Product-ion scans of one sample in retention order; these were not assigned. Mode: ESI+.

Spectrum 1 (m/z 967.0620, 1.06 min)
925.0382 6
924.0609 9
923.2051 10
923.0047 37
922.0180 100
921.7061 6
912.2206 6
860.8166 8
814.0343 9
749.7786 12
733.8160 10
713.7068 8
648.8355 10
268.1064 12

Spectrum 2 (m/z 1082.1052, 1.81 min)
1060.9299 9
928.6915 7
922.0012 14
229.0349 12
162.1082 13
161.9441 9
161.1060 65
160.0023 7
158.0849 11
145.0871 17
144.0794 100
143.0707 13
142.9826 7
117.0743 7

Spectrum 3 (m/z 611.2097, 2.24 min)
604.7133 8
581.9016 5
497.9452 5
485.0576 6
480.8851 4
408.8302 7
404.0636 6
381.9053 12
321.1842 6
320.2892 8
319.1082 5
318.1017 36
317.0995 100
315.0329 4

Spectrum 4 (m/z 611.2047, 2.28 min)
541.8936 10
536.3624 11
523.8853 10
512.3610 14
451.4503 11
446.9918 11
412.7870 8
408.9950 14
401.0686 9
320.8239 9
319.1098 16
318.1008 38
317.0966 100
282.0613 13

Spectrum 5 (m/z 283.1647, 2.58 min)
283.1642 24
253.1218 36
234.9336 16
224.1498 80
223.1432 19
209.1275 100
185.9409 19
180.0960 16
178.0865 50
166.0869 17
164.0912 18
164.0734 17
152.9921 16
139.0573 18

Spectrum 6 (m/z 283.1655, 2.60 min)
253.1134 14
234.9351 32
223.1399 21
223.1072 14
215.9597 13
210.1329 16
209.1267 100
194.1060 36
193.0885 13
181.1042 20
180.0799 13
178.0852 35
134.0620 13
109.1054 17

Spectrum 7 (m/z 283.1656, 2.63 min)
283.1658 23
253.1205 21
236.1278 16
224.1477 35
210.1341 33
209.1276 100
208.1199 22
195.1038 15
194.1026 22
180.1016 15
178.0907 14
164.0759 16
158.9092 17
125.0213 14

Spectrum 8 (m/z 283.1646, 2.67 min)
253.1162 13
224.1497 31
223.1419 18
223.1046 5
211.1363 6
210.1273 9
209.1277 100
208.1159 9
195.1173 5
195.1086 8
194.1041 16
178.0861 10
166.0823 7
165.0770 9

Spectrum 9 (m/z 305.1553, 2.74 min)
305.1559 100
281.9279 10
270.9167 10
262.9249 10
244.9145 8
232.9369 9
227.8890 9
186.0523 9
180.9518 9
166.0690 9
139.9977 11
133.0365 8
130.0623 10
124.0642 9

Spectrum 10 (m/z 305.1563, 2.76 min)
305.1561 100
265.1432 7
262.9345 10
212.9318 7
208.1441 8
205.0519 11
176.0172 8
171.8649 8
157.9649 7
152.0262 9
137.9613 8
136.9626 9
124.0353 8
121.0670 12

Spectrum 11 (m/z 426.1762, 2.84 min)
426.1787 25
387.2132 24
296.8844 24
240.9814 33
171.0415 23
163.0376 20
157.0632 22
148.0553 24
147.0426 34
143.0915 34
141.0168 28
128.0695 100
101.0210 24
100.0791 20

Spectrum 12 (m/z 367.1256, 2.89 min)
347.1597 18
342.2373 18
321.1250 27
277.0959 100
251.0806 34
237.0082 21
236.0942 17
233.0689 44
207.0504 32
199.0435 16
189.0418 17
181.0535 20
145.0142 25
128.0907 17

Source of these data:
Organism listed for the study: Scleractinia
MS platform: maXis
Preparation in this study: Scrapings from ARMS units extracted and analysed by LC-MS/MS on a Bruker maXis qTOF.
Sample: setting: coral reef with pH gradient, Papua New Guinea; material: ARMS unit scrapings; method: maXis qTOF LC-MS
Project: Papua New Guinea pH gradient ARMS
Keywords: marine, coral, ARMS
